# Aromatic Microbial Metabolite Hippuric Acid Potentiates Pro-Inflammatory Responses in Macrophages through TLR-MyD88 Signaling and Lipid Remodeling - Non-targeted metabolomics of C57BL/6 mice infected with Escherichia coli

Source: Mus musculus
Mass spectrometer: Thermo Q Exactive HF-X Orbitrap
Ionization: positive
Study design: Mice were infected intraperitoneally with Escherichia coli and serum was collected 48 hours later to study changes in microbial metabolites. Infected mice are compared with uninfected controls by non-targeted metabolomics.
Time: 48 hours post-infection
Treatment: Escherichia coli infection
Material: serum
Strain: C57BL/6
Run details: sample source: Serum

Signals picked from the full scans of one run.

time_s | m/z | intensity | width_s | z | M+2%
661 | 193.998 | 1.4e7 | 5 | - | -
666 | 149.024 | 7.4e6 | 33 | - | -
667 | 212.096 | 8.0e7 | 22 | - | -
667 | 170.093 | 7.5e6 | 17 | - | -
669 | 193.998 | 5.9e7 | 9 | - | -
669 | 104.107 | 1.3e7 | 4 | - | -
671 | 176.972 | 1.3e8 | 17 | 1 | 1
673 | 113.164 | 4.8e7 | 3 | - | -
673 | 352.936 | 3.4e7 | 82 | 1 | 3
674 | 104.107 | 1.6e8 | 7 | - | -
674 | 113.164 | 7.4e7 | 6 | - | -
675 | 104.107 | 3.1e8 | 6 | - | -
676 | 113.164 | 1.7e8 | 6 | - | -
676 | 170.093 | 1.4e7 | 8 | - | -
678 | 210.061 | 2.4e7 | 11 | 1 | 1
681 | 113.164 | 2.6e8 | 6 | 1 | -
682 | 104.107 | 7.2e8 | 6 | 1 | -
682 | 170.093 | 1.7e7 | 6 | - | -
684 | 113.164 | 2.8e8 | 10 | 1 | -
685 | 104.107 | 7.1e8 | 7 | 1 | -
688 | 104.107 | 5.9e8 | 6 | 1 | -
690 | 212.096 | 7.0e7 | 8 | - | -
692 | 105.111 | 1.7e7 | 8 | - | -
692 | 104.071 | 1.1e7 | 8 | - | -
693 | 193.998 | 4.3e7 | 8 | - | -
694 | 212.096 | 7.2e7 | 4 | - | -
695 | 105.111 | 1.0e7 | 6 | - | -
700 | 104.071 | 1.2e7 | 9 | - | -
706 | 212.096 | 7.2e7 | 12 | - | -
715 | 170.093 | 3.8e7 | 30 | 1 | 1
715 | 104.071 | 1.1e7 | 17 | - | -
718 | 203.151 | 2.1e7 | 15 | - | -
718 | 62.060 | 8.0e6 | 5 | - | -
724 | 62.060 | 1.5e7 | 6 | 1 | -
726 | 212.096 | 6.3e7 | 9 | 1 | -
726 | 62.060 | 1.6e7 | 6 | 1 | -
727 | 193.998 | 3.3e7 | 9 | - | -
732 | 193.998 | 3.2e7 | 33 | - | -
734 | 189.160 | 2.4e7 | 6 | - | -
734 | 156.077 | 1.5e7 | 15 | - | -
739 | 212.096 | 6.8e7 | 14 | - | -
739 | 189.160 | 3.3e7 | 9 | 1 | -
745 | 104.071 | 1.0e7 | 8 | - | -
748 | 156.077 | 2.4e7 | 15 | - | -
750 | 212.096 | 7.0e7 | 9 | - | -
754 | 212.096 | 6.9e7 | 10 | - | -
761 | 133.098 | 9.7e6 | 5 | - | -
762 | 156.077 | 3.4e7 | 15 | - | -
762 | 122.082 | 6.9e6 | 44 | - | -
768 | 133.098 | 2.8e7 | 9 | 1 | -
769 | 116.071 | 1.5e7 | 12 | 1 | -
771 | 165.089 | 8.5e6 | 28 | - | -
771 | 149.024 | 8.2e6 | 151 | - | -
772 | 104.071 | 1.2e7 | 25 | - | -
776 | 212.096 | 7.6e7 | 10 | - | -
776 | 156.077 | 3.7e7 | 11 | - | -
776 | 193.998 | 2.8e7 | 44 | - | -
777 | 161.129 | 8.5e6 | 12 | 1 | -
778 | 104.071 | 1.1e7 | 9 | - | -
785 | 212.096 | 7.2e7 | 5 | - | -
791 | 165.089 | 7.0e6 | 5 | - | -
793 | 212.096 | 6.8e7 | 7 | - | -
797 | 156.077 | 3.2e7 | 25 | - | -
797 | 194.085 | 7.1e6 | 24 | - | -
797 | 122.082 | 7.1e6 | 21 | - | -
798 | 165.089 | 7.1e6 | 9 | - | -
801 | 212.096 | 7.9e7 | 8 | - | -
806 | 165.089 | 8.0e6 | 6 | - | -
808 | 156.077 | 3.8e7 | 5 | - | -
808 | 104.071 | 1.4e7 | 36 | - | -
810 | 147.113 | 7.7e7 | 6 | 1 | -
810 | 130.087 | 2.1e7 | 6 | - | -
812 | 193.998 | 2.3e7 | 9 | - | -
812 | 165.089 | 9.2e6 | 6 | - | -
813 | 212.096 | 1.0e8 | 17 | - | -
813 | 147.113 | 8.9e7 | 8 | 1 | -
813 | 130.087 | 2.8e7 | 7 | 1 | -
813 | 84.081 | 1.4e7 | 8 | 1 | -
813 | 194.085 | 8.0e6 | 16 | - | -
814 | 156.077 | 4.2e7 | 15 | 1 | -
814 | 110.072 | 7.1e6 | 70 | 1 | 4
817 | 160.076 | 2.0e7 | 10 | - | -
819 | 84.081 | 7.1e6 | 6 | - | -
820 | 147.113 | 2.8e7 | 8 | - | -
822 | 160.076 | 2.2e7 | 6 | - | -
822 | 194.085 | 6.8e6 | 6 | - | -
823 | 176.972 | 4.8e7 | 15 | - | -
824 | 104.071 | 1.1e7 | 14 | - | -
824 | 177.103 | 9.0e6 | 15 | - | -
830 | 160.076 | 2.4e7 | 7 | 1 | -
832 | 177.103 | 1.0e7 | 11 | - | -
833 | 193.998 | 2.3e7 | 28 | - | -
838 | 212.096 | 8.0e7 | 40 | - | -
838 | 149.024 | 7.7e6 | 15 | - | -
838 | 194.085 | 7.6e6 | 15 | - | -
839 | 175.119 | 3.2e8 | 15 | 1 | -
839 | 177.103 | 9.7e6 | 15 | 1 | -
840 | 104.071 | 1.0e7 | 11 | - | -
842 | 185.128 | 2.7e7 | 15 | - | -
842 | 149.024 | 7.6e6 | 5 | - | -
842 | 194.085 | 7.1e6 | 5 | - | -
846 | 104.071 | 1.0e7 | 11 | - | -
846 | 194.085 | 7.0e6 | 12 | - | -
850 | 149.024 | 7.4e6 | 73 | - | -
857 | 104.071 | 1.1e7 | 11 | - | -
857 | 122.082 | 7.2e6 | 61 | - | -
872 | 156.077 | 7.4e6 | 9 | - | -
880 | 122.082 | 7.4e6 | 24 | - | -
880 | 194.085 | 6.9e6 | 11 | - | -
882 | 122.082 | 6.9e6 | 6 | - | -
883 | 212.096 | 7.5e7 | 23 | - | -
883 | 104.071 | 1.1e7 | 16 | - | -
885 | 104.071 | 9.8e6 | 8 | - | -
908 | 176.972 | 4.7e7 | 12 | - | -
913 | 212.096 | 7.4e7 | 23 | - | -
913 | 193.998 | 2.3e7 | 12 | - | -
913 | 194.085 | 6.9e6 | 10 | - | -
914 | 104.071 | 1.1e7 | 14 | - | -
919 | 193.998 | 2.2e7 | 6 | - | -
921 | 212.096 | 6.9e7 | 7 | - | -
921 | 176.972 | 4.5e7 | 6 | - | -
925 | 176.972 | 4.5e7 | 15 | - | -
926 | 193.998 | 2.2e7 | 11 | - | -
926 | 194.085 | 7.1e6 | 19 | - | -
927 | 212.096 | 7.4e7 | 10 | - | -
935 | 104.071 | 1.0e7 | 18 | - | -
935 | 194.085 | 7.0e6 | 16 | - | -
946 | 122.082 | 7.2e6 | 17 | - | -
947 | 128.954 | 1.8e7 | 6 | - | -
948 | 64.016 | 1.0e7 | 3 | - | -
950 | 198.954 | 1.3e7 | 15 | 1 | 1
951 | 62.982 | 1.4e7 | 6 | - | -
951 | 234.918 | 1.1e7 | 5 | - | -
951 | 274.911 | 7.2e6 | 6 | - | -
952 | 128.954 | 2.2e8 | 5 | 1 | 1
953 | 220.936 | 8.5e6 | 38 | - | -
955 | 62.982 | 3.6e7 | 4 | - | -
955 | 64.016 | 3.3e7 | 4 | - | -
955 | 242.918 | 6.9e6 | 31 | - | -
956 | 62.982 | 3.4e7 | 6 | - | -
958 | 64.016 | 4.7e7 | 4 | - | -
960 | 128.954 | 6.9e8 | 10 | - | -
964 | 64.016 | 6.8e7 | 10 | - | -
964 | 105.043 | 1.1e7 | 20 | - | -
965 | 62.982 | 6.8e7 | 10 | - | -
966 | 234.918 | 1.7e8 | 19 | 1 | 1
966 | 168.947 | 1.6e8 | 19 | 1 | 1
966 | 274.911 | 1.4e8 | 18 | 1 | -
966 | 380.901 | 1.6e7 | 17 | 1 | 3
966 | 552.812 | 1.4e7 | 15 | 1 | -
966 | 212.936 | 1.4e7 | 19 | - | -
966 | 526.884 | 1.1e7 | 17 | - | -
966 | 424.865 | 1.1e7 | 17 | 1 | -
966 | 106.972 | 1.1e7 | 18 | - | -
966 | 402.883 | 9.3e6 | 17 | - | -
966 | 486.866 | 6.9e6 | 17 | 1 | 3
967 | 128.954 | 7.1e8 | 12 | 1 | 1
967 | 340.883 | 8.5e7 | 17 | 1 | 2
967 | 380.875 | 5.4e7 | 17 | 1 | 2
967 | 446.847 | 3.8e7 | 17 | 1 | 2
967 | 318.901 | 2.7e7 | 18 | 1 | 2
967 | 296.919 | 2.6e7 | 19 | 1 | 2
967 | 274.937 | 2.5e7 | 15 | 1 | 2
967 | 486.840 | 1.8e7 | 16 | 1 | 2
967 | 208.939 | 1.3e7 | 19 | - | -
968 | 62.982 | 6.6e7 | 3 | - | -
968 | 358.919 | 1.6e7 | 19 | 1 | 3
968 | 252.929 | 8.3e6 | 17 | - | -
970 | 64.016 | 6.4e7 | 6 | 1 | -
970 | 62.982 | 6.3e7 | 8 | - | -
972 | 106.972 | 9.9e6 | 8 | - | -
974 | 128.954 | 4.5e8 | 7 | - | -
974 | 64.016 | 4.7e7 | 4 | - | -
976 | 144.928 | 6.8e7 | 6 | 1 | 7
976 | 62.982 | 3.3e7 | 4 | - | -
976 | 184.921 | 1.6e7 | 6 | 1 | 6
976 | 290.885 | 1.1e7 | 9 | 1 | 7
976 | 78.956 | 9.2e6 | 8 | - | -
976 | 356.857 | 6.9e6 | 10 | 1 | 7
977 | 62.982 | 3.2e7 | 3 | - | -
977 | 250.892 | 1.6e7 | 10 | 1 | 6
978 | 78.956 | 1.5e7 | 4 | - | -
979 | 144.928 | 7.0e7 | 8 | 1 | 7
979 | 198.954 | 1.0e7 | 29 | - | -
980 | 62.982 | 1.6e7 | 5 | - | -
980 | 64.016 | 1.6e7 | 6 | - | -
983 | 94.930 | 1.4e7 | 6 | - | -
984 | 160.902 | 2.3e7 | 11 | 1 | 15
984 | 78.956 | 1.7e7 | 8 | - | -
987 | 94.930 | 1.8e7 | 8 | - | -
987 | 176.876 | 9.4e6 | 11 | 1 | 21
988 | 94.930 | 1.8e7 | 3 | - | -
988 | 250.052 | 9.4e6 | 19 | 1 | 6
990 | 212.096 | 3.5e7 | 15 | - | -
990 | 176.972 | 2.2e7 | 15 | - | -
990 | 193.998 | 1.2e7 | 14 | - | -
996 | 212.096 | 3.6e7 | 6 | - | -
998 | 193.998 | 1.4e7 | 8 | - | -
1006 | 104.071 | 6.9e6 | 27 | - | -
1008 | 212.096 | 4.7e7 | 11 | - | -
1008 | 176.972 | 3.3e7 | 17 | - | -
1008 | 193.998 | 1.7e7 | 9 | - | -
1016 | 193.998 | 1.8e7 | 9 | - | -
1017 | 212.096 | 5.4e7 | 9 | - | -
1021 | 193.998 | 1.9e7 | 7 | - | -
1021 | 198.954 | 8.4e6 | 27 | - | -
1024 | 176.972 | 3.7e7 | 7 | - | -
1024 | 104.071 | 9.3e6 | 18 | - | -
1032 | 212.096 | 6.7e7 | 13 | - | -
1034 | 198.954 | 8.7e6 | 108 | - | -
1038 | 104.071 | 9.3e6 | 11 | - | -
1038 | 194.085 | 7.6e6 | 17 | - | -
1053 | 193.998 | 2.0e7 | 34 | - | -
1054 | 176.972 | 4.0e7 | 34 | - | -
1058 | 194.085 | 7.4e6 | 8 | - | -
1059 | 104.071 | 9.6e6 | 19 | - | -
1061 | 104.071 | 8.0e6 | 9 | - | -
1065 | 176.972 | 4.0e7 | 7 | - | -
1065 | 193.998 | 2.0e7 | 7 | - | -
1077 | 104.071 | 9.8e6 | 22 | - | -
1078 | 194.085 | 7.9e6 | 20 | 1 | -
1088 | 176.972 | 4.1e7 | 23 | 1 | -
1095 | 104.071 | 7.8e6 | 7 | - | -
1096 | 176.972 | 4.1e7 | 15 | - | -
1104 | 193.998 | 2.1e7 | 43 | - | -
1107 | 194.085 | 7.5e6 | 7 | - | -
1108 | 212.096 | 8.1e7 | 50 | - | -
1111 | 194.085 | 8.0e6 | 13 | - | -
1112 | 104.071 | 1.0e7 | 10 | - | -
1116 | 352.936 | 9.6e6 | 113 | - | -
1117 | 176.972 | 4.2e7 | 19 | - | -
1124 | 194.085 | 8.0e6 | 5 | - | -
1126 | 104.071 | 8.8e6 | 6 | - | -
1128 | 193.998 | 2.1e7 | 24 | - | -
1128 | 104.071 | 8.7e6 | 6 | - | -
1133 | 194.085 | 7.3e6 | 13 | - | -
1140 | 104.071 | 9.8e6 | 23 | - | -
1142 | 104.071 | 1.0e7 | 7 | - | -
1146 | 149.024 | 9.0e6 | 16 | - | -
1150 | 149.024 | 1.6e7 | 7 | - | -
1154 | 172.134 | 9.3e6 | 15 | 1 | -
1155 | 104.071 | 9.8e6 | 10 | - | -
1158 | 149.024 | 1.3e7 | 8 | - | -
1158 | 338.342 | 8.3e6 | 15 | 1 | 2
1180 | 104.071 | 7.5e6 | 6 | - | -
1181 | 135.102 | 7.1e6 | 20 | - | -
1184 | 149.024 | 7.2e6 | 5 | - | -
1184 | 104.071 | 7.2e6 | 12 | - | -
1185 | 212.096 | 1.6e7 | 14 | - | -
1201 | 212.096 | 1.3e7 | 13 | - | -
1221 | 149.024 | 7.1e6 | 19 | - | -
1232 | 212.096 | 9.6e6 | 6 | - | -
1268 | 212.096 | 9.3e6 | 6 | - | -
1270 | 149.024 | 7.4e6 | 45 | - | -
1274 | 212.096 | 9.0e6 | 8 | - | -
1274 | 149.024 | 7.3e6 | 13 | - | -
1283 | 212.096 | 9.6e6 | 7 | - | -
1285 | 239.140 | 7.3e6 | 37 | - | -
1294 | 212.096 | 9.9e6 | 10 | - | -
1297 | 212.096 | 1.0e7 | 6 | - | -
1299 | 149.024 | 7.8e6 | 13 | - | -
1299 | 239.140 | 7.5e6 | 14 | - | -
1308 | 149.024 | 8.2e6 | 8 | - | -
1312 | 212.096 | 1.1e7 | 13 | - | -
1317 | 88.076 | 7.5e6 | 29 | - | -
1324 | 212.096 | 1.1e7 | 12 | - | -
1324 | 88.076 | 7.7e6 | 7 | 1 | -
1327 | 88.076 | 7.7e6 | 9 | - | -
1329 | 149.024 | 7.9e6 | 8 | - | -
1335 | 149.024 | 7.8e6 | 20 | - | -
1338 | 104.071 | 7.0e6 | 8 | - | -
1340 | 88.076 | 7.1e6 | 16 | - | -
1344 | 104.071 | 6.9e6 | 8 | - | -
1346 | 239.140 | 7.6e6 | 58 | - | -
1347 | 212.096 | 1.3e7 | 24 | - | -
1359 | 212.096 | 1.4e7 | 10 | - | -
1360 | 149.024 | 7.8e6 | 12 | - | -
1367 | 149.024 | 7.7e6 | 5 | - | -
1368 | 212.096 | 1.4e7 | 9 | - | -
1368 | 239.140 | 7.2e6 | 9 | - | -
1371 | 104.071 | 7.4e6 | 5 | - | -
1374 | 212.096 | 1.4e7 | 9 | - | -
1374 | 151.097 | 7.2e6 | 8 | - | -
1385 | 212.096 | 1.6e7 | 12 | - | -
1385 | 149.024 | 8.5e6 | 9 | - | -
1385 | 104.071 | 8.2e6 | 18 | - | -
1385 | 239.140 | 7.9e6 | 50 | - | -
1385 | 151.097 | 6.9e6 | 9 | - | -
1390 | 104.071 | 7.4e6 | 8 | - | -
1394 | 212.096 | 1.5e7 | 7 | - | -
1401 | 212.096 | 1.7e7 | 6 | - | -
1411 | 149.024 | 8.2e6 | 12 | - | -
1411 | 151.097 | 7.1e6 | 16 | - | -
1412 | 212.096 | 1.7e7 | 16 | - | -
1416 | 104.071 | 9.0e6 | 27 | - | -
1417 | 151.097 | 7.0e6 | 7 | - | -
1424 | 149.024 | 8.4e6 | 9 | - | -
1425 | 212.096 | 1.8e7 | 10 | - | -
1425 | 104.071 | 9.2e6 | 13 | - | -
1425 | 151.097 | 7.0e6 | 9 | - | -
1432 | 149.024 | 8.6e6 | 16 | - | -
1436 | 212.096 | 1.9e7 | 15 | - | -
1437 | 151.097 | 7.2e6 | 9 | - | -
1443 | 104.071 | 9.7e6 | 18 | - | -
1445 | 149.024 | 7.6e6 | 7 | - | -
1450 | 104.071 | 1.0e7 | 7 | - | -
1455 | 151.097 | 7.5e6 | 14 | - | -
1457 | 212.096 | 2.2e7 | 29 | - | -
1457 | 104.071 | 1.1e7 | 6 | - | -
1457 | 239.140 | 8.0e6 | 66 | - | -
1460 | 151.097 | 7.2e6 | 7 | - | -
1467 | 151.097 | 7.3e6 | 7 | - | -
1468 | 149.024 | 8.1e6 | 12 | - | -
1474 | 104.071 | 1.1e7 | 3 | - | -
1474 | 149.024 | 9.0e6 | 10 | - | -
1474 | 151.097 | 7.4e6 | 10 | - | -
1482 | 212.096 | 2.3e7 | 12 | - | -
1483 | 104.071 | 1.1e7 | 23 | - | -
1497 | 212.096 | 2.3e7 | 15 | - | -
1497 | 239.140 | 7.3e6 | 21 | - | -
1498 | 151.097 | 7.4e6 | 18 | - | -
1498 | 130.160 | 7.0e6 | 17 | - | -
1501 | 212.096 | 2.4e7 | 6 | - | -
1505 | 149.024 | 9.0e6 | 35 | - | -
1512 | 212.096 | 2.4e7 | 10 | - | -
1514 | 151.097 | 7.7e6 | 8 | - | -
1523 | 239.140 | 7.4e6 | 21 | - | -
1528 | 212.096 | 2.6e7 | 16 | - | -
1528 | 149.024 | 9.0e6 | 5 | - | -
1528 | 239.140 | 7.1e6 | 6 | - | -
1530 | 151.097 | 7.5e6 | 13 | - | -
1530 | 171.113 | 6.8e6 | 14 | - | -
1533 | 149.024 | 8.8e6 | 8 | - | -
1535 | 151.097 | 7.4e6 | 15 | - | -
1537 | 104.071 | 1.3e7 | 6 | - | -
1542 | 212.096 | 2.7e7 | 15 | - | -
1546 | 149.024 | 8.6e6 | 9 | - | -
1551 | 104.071 | 1.2e7 | 6 | - | -
1555 | 171.113 | 7.1e6 | 16 | - | -
